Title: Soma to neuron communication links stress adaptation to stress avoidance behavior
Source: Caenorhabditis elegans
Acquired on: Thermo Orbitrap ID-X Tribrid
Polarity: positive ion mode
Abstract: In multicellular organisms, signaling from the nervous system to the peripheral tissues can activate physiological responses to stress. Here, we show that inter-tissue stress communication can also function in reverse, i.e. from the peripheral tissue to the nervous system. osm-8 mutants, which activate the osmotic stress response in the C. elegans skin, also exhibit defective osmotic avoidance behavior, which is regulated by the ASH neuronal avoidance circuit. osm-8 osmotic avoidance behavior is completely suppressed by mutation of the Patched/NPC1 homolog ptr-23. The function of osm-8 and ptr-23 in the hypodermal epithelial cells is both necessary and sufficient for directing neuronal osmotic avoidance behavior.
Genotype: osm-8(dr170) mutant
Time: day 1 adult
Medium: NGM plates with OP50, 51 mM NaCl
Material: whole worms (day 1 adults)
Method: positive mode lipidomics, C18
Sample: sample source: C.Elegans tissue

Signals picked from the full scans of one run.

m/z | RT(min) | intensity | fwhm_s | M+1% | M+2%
409.3310 | 1.46 | 1.3e5 | 32 | - | -
354.3002 | 1.46 | 1.1e5 | 33 | - | -
359.1786 | 1.48 | 6.7e5 | 17 | - | -
1051.7148 | 1.48 | 6.7e5 | 11 | 60 | 21
625.4420 | 1.48 | 6.1e5 | 6 | 41 | -
311.2580 | 1.48 | 3.1e5 | 27 | - | -
564.3377 | 1.48 | 2.6e5 | 20 | - | -
360.2017 | 1.48 | 2.3e5 | 52 | - | -
279.1014 | 1.48 | 2.2e5 | 11 | - | -
301.1645 | 1.48 | 1.9e5 | 53 | - | -
478.3009 | 1.48 | 1.8e5 | 50 | - | -
323.2216 | 1.48 | 1.7e5 | 52 | - | -
395.3153 | 1.48 | 1.5e5 | 20 | - | -
314.2689 | 1.48 | 1.2e5 | 41 | - | -
391.3204 | 1.48 | 1.1e5 | 35 | - | -
357.1519 | 1.48 | 1.0e5 | 50 | - | -
567.3637 | 1.51 | 9.1e5 | 11 | 39 | -
584.3062 | 1.51 | 5.5e5 | 9 | 23 | -
309.2423 | 1.51 | 4.5e5 | 30 | 21 | -
516.3078 | 1.51 | 4.4e5 | 11 | 39 | -
561.2304 | 1.51 | 4.1e5 | 9 | - | -
302.1961 | 1.51 | 3.1e5 | 55 | - | -
374.2536 | 1.51 | 2.4e5 | 49 | - | -
492.2803 | 1.51 | 2.3e5 | 53 | - | -
351.2432 | 1.51 | 2.1e5 | 18 | 71 | -
354.2850 | 1.51 | 1.7e5 | 11 | - | -
597.3015 | 1.51 | 1.6e5 | 8 | - | -
305.2474 | 1.51 | 1.4e5 | 43 | - | -
626.3535 | 1.51 | 1.3e5 | 11 | - | -
263.2005 | 1.51 | 1.3e5 | 46 | - | -
539.2484 | 1.51 | 1.2e5 | 9 | - | -
444.2587 | 1.51 | 1.2e5 | 40 | - | -
562.3219 | 1.51 | 1.2e5 | 23 | - | -
412.3058 | 1.51 | 1.1e5 | 20 | - | -
294.8610 | 1.53 | 1.7e5 | 15 | - | -
496.3023 | 1.53 | 1.6e5 | 11 | - | -
309.2787 | 1.53 | 1.5e5 | 29 | - | -
356.3158 | 1.53 | 1.5e5 | 33 | - | -
370.3315 | 1.53 | 1.3e5 | 44 | - | -
288.2896 | 1.53 | 1.3e5 | 11 | - | -
506.2575 | 1.53 | 1.0e5 | 12 | - | -
334.2223 | 1.56 | 3.1e5 | 47 | - | -
613.4059 | 1.56 | 2.4e5 | 8 | - | -
576.3691 | 1.56 | 2.1e5 | 21 | 85 | -
288.2168 | 1.56 | 1.1e5 | 18 | - | -
534.2895 | 1.56 | 1.1e5 | 20 | - | -
460.3267 | 1.56 | 1.1e5 | 49 | - | -
397.1832 | 1.59 | 1.4e5 | 52 | - | -
294.1910 | 1.59 | 1.3e5 | 49 | - | -
506.3328 | 1.59 | 1.3e5 | 44 | - | -
650.3648 | 1.59 | 1.1e5 | 18 | - | -
523.3124 | 1.59 | 1.1e5 | 9 | - | -
368.2278 | 1.59 | 1.1e5 | 46 | - | -
482.3838 | 1.59 | 9.8e4 | 9 | - | -
251.2005 | 1.61 | 7.2e5 | 14 | 17 | -
348.2379 | 1.61 | 2.6e5 | 58 | - | -
257.1383 | 1.61 | 1.9e5 | 144 | - | -
390.2849 | 1.61 | 1.5e5 | 47 | - | -
343.2115 | 1.61 | 1.3e5 | 131 | - | -
408.2590 | 1.64 | 3.5e5 | 49 | - | -
341.1569 | 1.64 | 1.8e5 | 56 | - | -
492.3075 | 1.64 | 1.7e5 | 11 | - | -
268.2271 | 1.64 | 1.2e5 | 18 | - | -
399.2374 | 1.64 | 1.1e5 | 70 | - | -
414.2848 | 1.64 | 1.1e5 | 43 | - | -
280.9541 | 1.64 | 1.1e5 | 49 | - | -
407.2473 | 1.64 | 1.1e5 | 36 | - | -
266.1499 | 1.66 | 8.5e5 | 11 | 12 | -
525.2804 | 1.66 | 4.4e5 | 9 | 37 | -
696.3870 | 1.66 | 3.9e5 | 24 | - | -
587.3321 | 1.66 | 2.7e5 | 17 | 38 | -
559.3005 | 1.66 | 2.3e5 | 18 | 49 | -
434.2382 | 1.66 | 2.2e5 | 160 | - | -
711.4063 | 1.66 | 2.0e5 | 17 | 47 | -
474.3059 | 1.66 | 1.7e5 | 27 | - | -
516.2427 | 1.66 | 1.6e5 | 12 | - | -
332.1703 | 1.66 | 1.5e5 | 53 | - | -
526.3002 | 1.66 | 1.4e5 | 12 | - | -
540.3165 | 1.66 | 1.4e5 | 12 | - | -
276.1804 | 1.66 | 1.3e5 | 49 | - | -
600.3274 | 1.66 | 1.1e5 | 14 | - | -
554.3321 | 1.69 | 9.5e5 | 9 | 31 | -
467.2273 | 1.69 | 8.7e5 | 9 | 21 | -
334.1860 | 1.69 | 7.1e5 | 462 | - | -
452.3216 | 1.69 | 4.3e5 | 12 | - | -
263.0848 | 1.69 | 4.1e5 | 14 | - | -
418.2435 | 1.69 | 3.1e5 | 55 | 22 | -
510.2696 | 1.69 | 2.9e5 | 9 | - | -
568.3479 | 1.69 | 2.6e5 | 11 | - | -
321.2788 | 1.69 | 1.6e5 | 18 | - | -
319.1945 | 1.69 | 1.4e5 | 49 | - | -
457.2774 | 1.69 | 1.4e5 | 15 | - | -
505.1834 | 1.69 | 1.2e5 | 6 | - | -
277.1798 | 1.69 | 1.1e5 | 50 | - | -
345.1518 | 1.69 | 1.0e5 | 53 | - | -
421.2629 | 1.69 | 9.9e4 | 49 | - | -
426.3941 | 1.69 | 9.8e4 | 20 | - | -
350.2172 | 1.71 | 4.0e5 | 49 | - | -
352.2329 | 1.71 | 2.6e5 | 47 | - | -
294.2063 | 1.71 | 2.5e5 | 14 | - | -
442.2579 | 1.71 | 2.3e5 | 12 | - | -
432.2955 | 1.71 | 2.2e5 | 69 | - | -
416.2641 | 1.71 | 2.1e5 | 46 | - | -
629.4269 | 1.71 | 1.8e5 | 9 | - | -
374.2900 | 1.71 | 1.3e5 | 43 | - | -
499.2513 | 1.71 | 1.2e5 | 94 | - | -
443.2625 | 1.71 | 1.2e5 | 20 | - | -
488.3215 | 1.71 | 1.2e5 | 52 | - | -
382.2433 | 1.71 | 1.1e5 | 47 | - | -
454.3888 | 1.71 | 1.0e5 | 71 | - | -
388.2415 | 1.74 | 7.6e5 | 11 | 27 | -
384.3108 | 1.74 | 4.8e5 | 11 | - | -
857.4640 | 1.74 | 3.0e5 | 8 | 35 | -
414.2266 | 1.74 | 1.9e5 | 12 | - | -
430.2797 | 1.74 | 1.7e5 | 41 | - | -
251.1281 | 1.74 | 1.6e5 | 17 | - | -
383.1676 | 1.74 | 1.6e5 | 116 | - | -
455.1712 | 1.74 | 1.5e5 | 9 | - | -
491.2872 | 1.74 | 1.5e5 | 20 | - | -
345.1907 | 1.74 | 1.3e5 | 47 | - | -
410.2383 | 1.74 | 1.3e5 | 137 | - | -
420.2227 | 1.74 | 1.2e5 | 50 | - | -
366.2484 | 1.74 | 1.2e5 | 49 | - | -
377.2363 | 1.74 | 1.2e5 | 125 | - | -
367.3205 | 1.76 | 2.4e5 | 17 | - | -
384.3471 | 1.76 | 2.3e5 | 21 | - | -
446.3261 | 1.76 | 2.0e5 | 9 | - | -
365.2366 | 1.76 | 1.0e5 | 26 | - | -
478.2353 | 1.79 | 1.0e6 | 12 | 29 | 31
323.2580 | 1.79 | 8.2e5 | 21 | 28 | -
256.2270 | 1.79 | 7.2e5 | 11 | 12 | -
472.2903 | 1.79 | 6.8e5 | 12 | 27 | -
450.2040 | 1.79 | 4.2e5 | 14 | - | -
491.2305 | 1.79 | 2.7e5 | 8 | - | -
298.3467 | 1.79 | 2.3e5 | 11 | - | -
255.2318 | 1.79 | 1.6e5 | 23 | - | -
367.1726 | 1.79 | 1.3e5 | 114 | - | -
441.2093 | 1.79 | 1.3e5 | 50 | - | -
412.3783 | 1.79 | 1.2e5 | 14 | - | -
349.2735 | 1.79 | 1.1e5 | 53 | - | -
320.1703 | 1.79 | 1.0e5 | 114 | - | -
340.2923 | 1.79 | 1.0e5 | 18 | - | -
493.2268 | 1.79 | 9.8e4 | 11 | - | -
267.2318 | 1.81 | 7.0e5 | 24 | 23 | -
361.1946 | 1.81 | 2.2e5 | 21 | - | -
528.4104 | 1.81 | 1.9e5 | 15 | - | -
697.3908 | 1.81 | 1.4e5 | 21 | - | -
904.5499 | 1.81 | 1.2e5 | 12 | 65 | -
476.3216 | 1.81 | 1.1e5 | 49 | - | -
564.3059 | 1.84 | 4.3e5 | 12 | 38 | -
392.2642 | 1.84 | 2.9e5 | 52 | - | -
340.2845 | 1.84 | 2.0e5 | 18 | - | -
372.3107 | 1.84 | 1.6e5 | 20 | - | -
572.4368 | 1.84 | 1.3e5 | 14 | - | -
273.1332 | 1.84 | 1.0e5 | 99 | - | -
488.2852 | 1.84 | 1.0e5 | 46 | - | -
480.3081 | 1.86 | 5.4e5 | 11 | 26 | -
274.2740 | 1.86 | 1.5e5 | 84 | - | -
640.3608 | 1.89 | 7.6e5 | 21 | 37 | 10
561.3637 | 1.89 | 6.6e5 | 14 | 74 | -
1121.7206 | 1.89 | 2.9e5 | 12 | 74 | -
385.1832 | 1.89 | 2.0e5 | 117 | - | -
530.2958 | 1.89 | 1.1e5 | 17 | - | -
484.3842 | 1.91 | 3.0e5 | 14 | - | -
444.2953 | 1.91 | 1.4e5 | 55 | - | -
672.3867 | 1.91 | 1.4e5 | 14 | - | -
294.2427 | 1.91 | 1.2e5 | 18 | - | -
357.2146 | 1.94 | 4.9e5 | 9 | 44 | -
735.4039 | 1.94 | 4.5e5 | 9 | 31 | -
396.3318 | 1.94 | 3.2e5 | 14 | - | -
268.2634 | 1.94 | 3.2e5 | 11 | - | -
286.2740 | 1.94 | 3.0e5 | 11 | - | -
645.9372 | 1.94 | 2.8e5 | 15 | 70 | -
329.1569 | 1.94 | 1.8e5 | 122 | - | -
504.3166 | 1.94 | 1.4e5 | 43 | - | -
274.2166 | 1.94 | 1.2e5 | 11 | - | -
652.3817 | 1.94 | 1.0e5 | 21 | - | -
289.2161 | 1.94 | 9.8e4 | 14 | - | -
439.2299 | 1.94 | 9.7e4 | 70 | - | -
476.2766 | 1.96 | 3.6e5 | 12 | 42 | -
440.3581 | 1.96 | 3.4e5 | 15 | 23 | -
313.1434 | 1.96 | 1.9e5 | 9 | - | -
430.9605 | 1.96 | 1.5e5 | 32 | - | -
605.8917 | 1.96 | 1.3e5 | 12 | - | -
354.2771 | 1.96 | 1.2e5 | 9 | - | -
742.4765 | 1.96 | 1.2e5 | 9 | - | -
540.3054 | 1.96 | 1.1e5 | 11 | - | -
567.3638 | 1.99 | 8.1e5 | 12 | 37 | -
336.3107 | 1.99 | 2.4e5 | 15 | - | -
654.3764 | 1.99 | 1.5e5 | 18 | - | -
373.2614 | 1.99 | 1.4e5 | 11 | - | -
380.3370 | 1.99 | 1.1e5 | 15 | - | -
922.5070 | 1.99 | 9.7e4 | 41 | - | -
468.3083 | 2.02 | 5.0e5 | 9 | 32 | -
269.2474 | 2.02 | 4.8e5 | 17 | - | -
335.2792 | 2.02 | 3.6e5 | 15 | 26 | -
328.2036 | 2.02 | 2.8e5 | 12 | - | -
286.1566 | 2.02 | 2.0e5 | 12 | - | -
698.4026 | 2.02 | 2.0e5 | 23 | - | -
367.2841 | 2.02 | 1.4e5 | 81 | - | -
